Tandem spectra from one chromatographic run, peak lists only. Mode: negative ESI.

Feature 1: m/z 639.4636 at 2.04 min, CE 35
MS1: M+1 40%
#Peak m/z  Relative
183.011  0.046
339.198  1.000

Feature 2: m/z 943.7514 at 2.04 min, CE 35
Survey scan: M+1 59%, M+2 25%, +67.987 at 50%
#Peak m/z  Relative
269.848  0.023
299.257  1.000
319.224  0.103
321.239  0.093
476.282  0.022
621.503  0.942
621.563  0.028
943.748  0.037

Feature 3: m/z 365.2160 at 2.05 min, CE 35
#Peak m/z  Relative
79.957  0.165
79.985  0.148
87.921  0.140
102.931  0.176
259.081  0.985
277.092  0.165
297.242  1.000
310.118  0.141
319.138  0.794
319.223  0.200

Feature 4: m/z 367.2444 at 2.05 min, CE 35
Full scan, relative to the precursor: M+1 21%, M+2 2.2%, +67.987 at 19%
#Peak m/z  Relative
299.257  1.000
319.224  0.036
321.239  0.031
367.244  0.288

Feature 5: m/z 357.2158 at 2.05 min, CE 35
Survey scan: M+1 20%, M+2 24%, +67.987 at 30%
#Peak m/z  Relative
284.860  0.037
293.748  0.032
299.258  0.565
357.216  1.000

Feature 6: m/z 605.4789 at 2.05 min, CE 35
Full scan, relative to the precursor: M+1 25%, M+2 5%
#Peak m/z  Relative
79.957  0.052
305.214  1.000

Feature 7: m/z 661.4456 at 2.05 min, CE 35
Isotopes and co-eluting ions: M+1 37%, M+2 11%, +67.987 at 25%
#Peak m/z  Relative
299.257  0.074
328.890  0.023
339.198  1.000
370.096  0.024
407.064  0.021
427.422  0.025
483.295  0.027
605.688  0.021
615.333  0.023
615.396  0.030
661.447  0.142

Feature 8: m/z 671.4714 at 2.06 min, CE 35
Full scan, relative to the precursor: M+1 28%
#Peak m/z  Relative
85.940  0.029
101.879  0.026
136.095  0.024
183.011  0.034
239.000  0.025
297.242  0.044
339.198  1.000
385.737  0.034
442.902  0.026

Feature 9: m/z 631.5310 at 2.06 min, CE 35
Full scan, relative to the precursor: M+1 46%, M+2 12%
#Peak m/z  Relative
299.257  1.000

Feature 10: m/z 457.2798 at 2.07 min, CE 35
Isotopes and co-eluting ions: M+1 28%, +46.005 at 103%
#Peak m/z  Relative
112.985  0.060
144.122  0.057
272.229  0.053
317.821  0.055
388.417  0.051
457.280  1.000

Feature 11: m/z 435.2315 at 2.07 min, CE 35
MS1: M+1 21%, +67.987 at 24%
#Peak m/z  Relative
112.985  0.381
299.258  1.000
319.224  0.045
321.239  0.041
367.245  0.932

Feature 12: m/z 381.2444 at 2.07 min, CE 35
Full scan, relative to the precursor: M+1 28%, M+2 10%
#Peak m/z  Relative
79.957  0.018
80.916  0.047
83.084  0.019
96.959  0.078
104.118  0.019
156.911  0.016
225.240  0.018
239.073  0.049
253.089  0.055
267.103  0.037
309.151  0.020
343.265  0.020
381.245  1.000

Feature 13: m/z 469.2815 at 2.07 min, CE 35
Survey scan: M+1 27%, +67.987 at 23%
#Peak m/z  Relative
96.959  0.073
125.096  0.086
139.056  0.022
187.096  0.060
246.895  0.023
247.041  0.023
299.258  0.036
333.071  0.091
469.282  1.000

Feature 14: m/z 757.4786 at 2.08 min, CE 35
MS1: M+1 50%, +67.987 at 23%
#Peak m/z  Relative
84.049  0.035
99.104  0.049
112.985  0.067
116.107  0.050
159.975  0.073
170.046  0.067
183.230  0.069
185.118  0.074
207.823  0.077
277.940  0.078
299.257  1.000
300.261  0.772
367.244  0.469
368.248  0.521
377.262  0.081
435.233  0.101
457.280  0.374
458.159  0.090
458.282  0.463
622.508  0.331
644.839  0.082

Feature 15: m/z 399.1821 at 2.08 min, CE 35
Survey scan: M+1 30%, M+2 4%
#Peak m/z  Relative
84.938  0.023
99.925  0.093
100.933  0.107
115.920  0.086
116.928  0.434
282.055  0.040
317.156  0.010
335.167  0.024
337.182  0.028
351.162  0.014
363.162  0.020
377.141  0.018
381.172  0.267
382.180  0.010
395.151  0.061
399.182  1.000

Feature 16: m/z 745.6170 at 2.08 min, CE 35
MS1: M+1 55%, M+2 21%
#Peak m/z  Relative
299.257  1.000

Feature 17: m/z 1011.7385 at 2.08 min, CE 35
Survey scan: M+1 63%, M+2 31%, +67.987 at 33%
#Peak m/z  Relative
117.965  0.021
120.833  0.024
123.130  0.032
137.030  0.023
232.870  0.031
254.762  0.033
269.134  0.030
299.257  1.000
319.224  0.090
337.146  0.029
345.230  0.033
367.245  0.388
387.903  0.040
621.505  0.657
689.490  0.053
773.784  0.032
940.353  0.034
958.640  0.034

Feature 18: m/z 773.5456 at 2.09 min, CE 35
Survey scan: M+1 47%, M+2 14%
#Peak m/z  Relative
299.257  0.022
473.280  1.000

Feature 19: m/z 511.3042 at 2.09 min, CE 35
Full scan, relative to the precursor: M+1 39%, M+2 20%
#Peak m/z  Relative
89.055  0.244
96.959  0.413
112.913  0.239
113.060  0.491
116.033  0.227
157.173  0.243
160.128  0.224
166.874  0.210
168.198  0.235
192.104  0.217
204.767  0.229
297.097  0.278
299.259  0.480
335.069  0.259
403.153  0.288
437.305  1.000

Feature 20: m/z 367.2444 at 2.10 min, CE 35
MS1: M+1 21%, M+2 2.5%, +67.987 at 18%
#Peak m/z  Relative
299.258  1.000
319.224  0.031
321.239  0.032
367.245  0.288

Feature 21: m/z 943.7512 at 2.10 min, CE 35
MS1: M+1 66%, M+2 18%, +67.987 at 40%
#Peak m/z  Relative
299.257  1.000
319.224  0.080
321.239  0.090
621.443  0.020
621.504  0.979
943.749  0.035

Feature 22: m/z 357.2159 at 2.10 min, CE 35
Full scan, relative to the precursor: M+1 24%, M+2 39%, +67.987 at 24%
#Peak m/z  Relative
126.971  0.025
157.860  0.026
198.165  0.024
198.820  0.021
203.876  0.024
237.064  0.023
250.011  0.027
281.246  0.028
299.257  0.583
357.216  1.000

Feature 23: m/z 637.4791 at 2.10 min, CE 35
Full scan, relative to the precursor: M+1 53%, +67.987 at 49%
#Peak m/z  Relative
112.985  0.045
113.925  0.029
183.011  0.048
299.258  0.198
300.261  0.079
306.218  0.031
339.175  0.042
339.198  1.000
351.110  0.028
375.454  0.030
436.369  0.031
475.283  0.029

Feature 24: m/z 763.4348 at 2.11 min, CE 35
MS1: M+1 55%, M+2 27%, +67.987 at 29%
#Peak m/z  Relative
90.022  0.034
107.855  0.036
123.146  0.053
206.023  0.053
216.791  0.058
299.257  0.576
319.224  0.196
385.122  0.060
441.188  0.560
446.050  0.058
461.156  0.250
463.170  0.245
627.517  0.272
658.529  0.062
717.568  0.146
758.544  0.078
763.436  1.000

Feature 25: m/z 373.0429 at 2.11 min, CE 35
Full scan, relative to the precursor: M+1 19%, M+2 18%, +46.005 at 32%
#Peak m/z  Relative
70.014  0.227
73.099  0.220
82.881  0.246
107.066  0.273
123.952  0.242
179.201  0.235
299.257  0.542
305.214  1.000
357.012  0.772

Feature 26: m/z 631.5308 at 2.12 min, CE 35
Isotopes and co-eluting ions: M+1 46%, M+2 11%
#Peak m/z  Relative
299.257  1.000

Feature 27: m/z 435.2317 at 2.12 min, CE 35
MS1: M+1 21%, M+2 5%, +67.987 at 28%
#Peak m/z  Relative
112.985  0.392
165.040  0.020
299.025  0.025
299.257  1.000
319.224  0.047
321.239  0.062
367.245  0.866

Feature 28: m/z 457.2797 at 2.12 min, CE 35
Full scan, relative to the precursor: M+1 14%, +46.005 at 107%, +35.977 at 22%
#Peak m/z  Relative
105.924  0.077
112.985  0.108
182.803  0.084
199.084  0.093
202.908  0.083
256.721  0.085
405.148  0.091
411.248  0.087
457.280  1.000

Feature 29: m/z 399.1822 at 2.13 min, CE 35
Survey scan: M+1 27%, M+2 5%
#Peak m/z  Relative
64.079  0.014
74.062  0.012
84.938  0.028
99.864  0.012
99.925  0.128
100.933  0.148
101.910  0.011
109.074  0.012
115.920  0.094
116.928  0.497
238.065  0.015
256.039  0.026
282.055  0.043
315.140  0.015
335.166  0.023
337.181  0.036
351.161  0.019
363.162  0.036
380.167  0.016
381.172  0.317
395.150  0.069
399.182  1.000

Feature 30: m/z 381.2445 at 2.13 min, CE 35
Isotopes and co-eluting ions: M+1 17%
#Peak m/z  Relative
70.084  0.100
84.008  0.352
120.842  0.103
205.993  0.112
284.911  0.105
299.258  0.229
300.261  1.000
310.917  0.112
331.216  0.114
340.262  0.136

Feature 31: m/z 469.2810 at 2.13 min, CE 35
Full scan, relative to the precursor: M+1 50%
#Peak m/z  Relative
96.960  0.127
101.075  0.085
165.838  0.093
219.248  0.095
248.193  0.084
333.073  0.101
342.122  0.097
371.108  0.101
423.121  0.102
469.282  1.000

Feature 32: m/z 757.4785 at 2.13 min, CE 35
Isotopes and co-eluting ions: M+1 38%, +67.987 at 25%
#Peak m/z  Relative
92.093  0.055
94.869  0.056
102.048  0.050
106.973  0.052
112.985  0.059
115.855  0.054
120.932  0.066
137.156  0.075
163.027  0.088
218.241  0.087
290.110  0.086
299.257  1.000
300.261  0.762
367.244  0.485
368.248  0.662
457.279  0.135
458.283  0.226
622.509  0.339

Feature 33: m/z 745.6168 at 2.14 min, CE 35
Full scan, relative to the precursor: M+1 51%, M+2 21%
#Peak m/z  Relative
299.257  1.000

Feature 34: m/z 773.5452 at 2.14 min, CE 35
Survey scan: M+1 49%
#Peak m/z  Relative
158.974  0.031
299.257  0.061
367.244  0.031
457.248  0.024
473.280  1.000

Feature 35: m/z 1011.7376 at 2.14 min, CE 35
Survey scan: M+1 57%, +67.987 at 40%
#Peak m/z  Relative
105.113  0.031
200.794  0.041
242.771  0.040
292.973  0.043
299.257  1.000
319.223  0.071
321.239  0.078
367.244  0.445
483.790  0.043
579.611  0.063
621.505  0.686
689.488  0.088
815.921  0.053
876.390  0.049

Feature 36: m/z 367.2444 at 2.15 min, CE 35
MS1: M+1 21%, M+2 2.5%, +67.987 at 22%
#Peak m/z  Relative
299.258  1.000
319.224  0.032
321.239  0.024
367.245  0.305

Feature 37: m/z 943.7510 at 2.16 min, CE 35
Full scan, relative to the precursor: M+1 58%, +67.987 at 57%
#Peak m/z  Relative
113.143  0.023
114.994  0.025
123.055  0.028
129.858  0.027
188.024  0.034
244.131  0.036
299.257  0.863
319.224  0.105
321.239  0.092
354.712  0.041
497.859  0.036
621.505  1.000
903.918  0.038

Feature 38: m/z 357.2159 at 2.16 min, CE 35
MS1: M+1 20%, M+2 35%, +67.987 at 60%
#Peak m/z  Relative
73.098  0.066
128.925  0.060
205.109  0.058
208.034  0.061
299.258  0.512
357.216  1.000

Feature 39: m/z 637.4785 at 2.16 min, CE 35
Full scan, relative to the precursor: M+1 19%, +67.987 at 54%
#Peak m/z  Relative
202.922  0.070
228.084  0.063
229.238  0.067
299.257  1.000
304.034  0.064
305.212  0.088
338.312  0.070
606.841  0.067
637.478  0.183

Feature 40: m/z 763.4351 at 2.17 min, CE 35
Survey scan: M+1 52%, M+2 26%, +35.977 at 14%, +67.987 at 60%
#Peak m/z  Relative
123.102  0.082
216.181  0.094
237.920  0.103
299.257  0.587
319.223  0.319
353.812  0.112
357.008  0.102
370.106  0.115
377.164  0.125
441.188  0.417
461.154  0.268
463.168  0.303
518.896  0.109
627.518  0.310
717.565  0.288
763.434  1.000

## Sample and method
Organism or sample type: Homo sapiens
MS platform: Obitrap ID-X Tribrid
Run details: material: tibial bone; method: HILIC, negative ESI, metabolomics; time: 834 days post-mortem; clinical group: deceased body donor; decomposition stage: Skeletonised
Project: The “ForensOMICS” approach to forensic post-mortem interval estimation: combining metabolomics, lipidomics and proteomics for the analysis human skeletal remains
